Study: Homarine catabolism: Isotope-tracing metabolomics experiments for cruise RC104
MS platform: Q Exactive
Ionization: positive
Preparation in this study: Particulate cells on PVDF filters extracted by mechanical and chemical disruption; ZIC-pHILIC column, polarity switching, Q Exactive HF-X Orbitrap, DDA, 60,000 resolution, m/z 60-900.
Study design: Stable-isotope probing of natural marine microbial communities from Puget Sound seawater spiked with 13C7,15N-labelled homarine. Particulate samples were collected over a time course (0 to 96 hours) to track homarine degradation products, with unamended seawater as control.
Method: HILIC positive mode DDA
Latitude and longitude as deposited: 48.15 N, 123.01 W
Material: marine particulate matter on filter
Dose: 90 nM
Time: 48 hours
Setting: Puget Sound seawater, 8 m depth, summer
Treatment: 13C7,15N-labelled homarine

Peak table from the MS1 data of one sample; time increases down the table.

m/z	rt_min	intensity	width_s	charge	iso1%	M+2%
313.000	23.31	1.9e5	294	-	-	-
166.046	23.33	8.7e5	130	1	14	1
165.068	23.33	5.1e5	67	1	2	-
199.041	23.33	1.2e5	128	-	-	-
225.020	23.33	1.2e5	143	1	23	-
231.983	23.33	1.1e5	427	-	-	-
239.021	23.33	9.2e4	366	-	-	-
125.044	23.33	7.9e4	211	-	-	-
124.037	23.33	7.2e4	194	-	-	-
182.023	23.35	2.4e5	557	-	-	-
75.100	23.35	1.2e5	326	-	-	-
141.051	23.40	2.6e6	471	1	13	15
95.049	23.40	4.5e5	14	-	-	-
140.021	23.40	1.3e5	562	-	-	-
168.043	23.42	1.2e5	131	1	6	-
171.959	23.42	7.6e4	147	-	-	-
119.040	23.51	8.8e4	22	-	-	-
182.077	23.55	1.2e5	143	-	-	-
155.982	23.64	3.4e5	99	-	-	-
95.049	23.66	6.0e5	16	-	-	-
142.054	23.73	1.1e5	109	-	-	-
119.040	23.73	1.0e5	17	-	-	-
97.992	23.76	2.2e6	552	-	-	-
158.015	23.80	1.2e5	69	-	-	-
173.992	23.80	8.1e4	79	1	14	19
95.049	23.82	7.1e5	9	-	-	-
143.030	23.82	1.4e5	81	-	-	-
130.933	23.82	7.3e4	74	-	-	-
157.028	23.84	1.3e5	112	-	-	-
83.015	23.87	8.0e4	88	-	-	-
120.024	23.89	6.9e4	80	-	-	-
132.966	23.91	8.9e4	47	-	-	-
118.035	23.94	3.2e5	50	-	-	-
82.014	23.96	5.5e5	98	-	-	-
116.002	23.96	3.3e5	87	-	-	-
102.022	23.96	2.3e5	75	-	-	-
101.025	23.98	2.0e5	77	-	-	-
182.077	23.99	1.0e5	36	-	-	-
119.040	23.99	8.8e4	22	-	-	-
100.025	24.02	1.6e6	77	1	2	-
118.035	24.02	3.3e5	13	1	13	16
195.974	24.07	8.0e4	76	1	13	15
220.919	24.11	8.6e4	24	-	-	-
163.033	24.25	1.4e5	35	-	-	-
95.049	24.30	1.1e6	33	-	-	-
137.984	24.30	4.3e5	36	-	-	-
124.004	24.30	1.9e5	33	-	-	-
284.927	24.30	7.5e4	30	-	-	-
122.006	24.32	1.3e6	35	-	-	-
96.958	24.32	4.1e5	34	-	-	-
99.531	24.32	1.0e5	52	-	-	-
140.017	24.32	9.1e4	14	-	-	-
260.150	24.34	1.0e5	110	-	-	-
82.538	24.35	6.2e5	63	-	-	-
83.536	24.35	8.3e4	38	-	-	-
165.012	24.37	8.4e4	27	-	-	-
123.007	24.40	1.6e5	37	-	-	-
140.971	24.40	8.2e4	28	-	-	-
122.970	24.41	2.1e5	46	-	-	-
114.111	24.41	8.4e4	732	-	-	-
140.017	24.43	8.7e4	23	-	-	-
169.980	24.49	1.0e5	11	-	-	-
128.926	24.50	1.1e5	12	-	-	-
95.049	24.52	1.2e6	10	-	-	-
128.980	24.52	1.3e5	12	-	-	-
202.921	24.53	1.1e6	31	-	-	-
103.051	24.56	1.2e5	43	-	-	-
128.876	24.56	1.1e5	5	-	-	-
83.536	24.56	9.0e4	5	-	-	-
62.979	24.57	7.0e4	5	-	-	-
97.076	24.59	1.2e5	57	-	-	-
124.087	24.59	7.3e4	9	-	-	-
140.082	24.59	7.3e4	15	-	-	-
62.982	24.60	1.8e7	18	-	-	-
129.030	24.60	1.4e5	21	-	-	-
215.089	24.60	1.2e5	77	-	-	-
215.086	24.60	7.2e4	57	-	-	-
253.916	24.60	6.8e4	36	-	-	-
128.926	24.62	1.4e5	17	-	-	-
129.333	24.64	1.8e5	12	-	-	-
128.980	24.65	1.6e5	9	-	-	-
119.082	24.67	4.0e5	4	-	-	-
103.087	24.67	3.7e5	5	-	-	-
87.056	24.67	8.4e4	17	-	-	-
399.873	24.68	6.9e4	10	-	-	-
62.982	24.71	2.0e7	9	-	-	-
129.332	24.75	1.8e5	7	-	-	-
163.978	24.79	6.9e4	42	-	-	-
168.960	24.81	7.6e4	14	-	-	-
854.294	24.83	8.9e4	6	-	-	-
895.783	24.83	7.9e4	6	-	-	-
128.980	24.88	2.0e5	10	-	-	-
211.952	24.88	8.2e4	13	-	-	-
613.339	24.88	7.9e4	6	-	-	-
119.082	24.90	2.1e5	7	-	-	-
